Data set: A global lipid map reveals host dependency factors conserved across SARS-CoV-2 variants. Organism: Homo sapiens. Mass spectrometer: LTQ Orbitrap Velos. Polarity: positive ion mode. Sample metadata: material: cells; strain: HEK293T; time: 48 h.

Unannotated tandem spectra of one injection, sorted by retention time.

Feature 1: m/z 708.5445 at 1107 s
186.077 / 12;
185.070 / 33;
184.057 / 100

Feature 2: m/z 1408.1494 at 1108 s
888.725 / 39;
887.693 / 67;
886.595 / 46;
705.658 / 42;
704.582 / 100;
703.591 / 61;
702.261 / 6

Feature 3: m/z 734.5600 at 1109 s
186.053 / 11;
185.040 / 29;
184.044 / 100

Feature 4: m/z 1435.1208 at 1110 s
916.667 / 100;
915.688 / 94;
914.675 / 11;
747.627 / 10;
746.548 / 7;
733.615 / 71;
732.620 / 82;
704.646 / 52;
703.601 / 60

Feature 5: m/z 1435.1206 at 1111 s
915.592 / 100;
914.323 / 4;
746.581 / 13;
732.541 / 86;
703.553 / 61

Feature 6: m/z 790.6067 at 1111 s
732.557 / 59;
731.571 / 4;
649.549 / 100;
648.756 / 7;
628.916 / 5;
610.816 / 6;
605.506 / 58;
604.614 / 9;
603.584 / 7;
591.510 / 26;
184.003 / 51

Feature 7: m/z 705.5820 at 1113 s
186.078 / 12;
185.077 / 28;
184.074 / 100

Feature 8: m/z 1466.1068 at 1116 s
1407.098 / 6;
917.796 / 4;
916.802 / 7;
748.652 / 8;
747.662 / 16;
746.567 / 9;
734.623 / 52;
733.635 / 100;
732.628 / 65

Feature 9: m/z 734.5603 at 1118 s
186.030 / 13;
185.022 / 26;
184.070 / 100

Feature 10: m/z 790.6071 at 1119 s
732.543 / 100;
649.485 / 19;
605.451 / 19;
591.550 / 6;
524.304 / 12;
184.017 / 100

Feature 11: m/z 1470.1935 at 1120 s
915.550 / 100;
746.667 / 11;
738.731 / 63;
737.750 / 6;
732.550 / 82

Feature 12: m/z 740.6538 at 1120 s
186.078 / 10;
185.077 / 25;
184.074 / 100
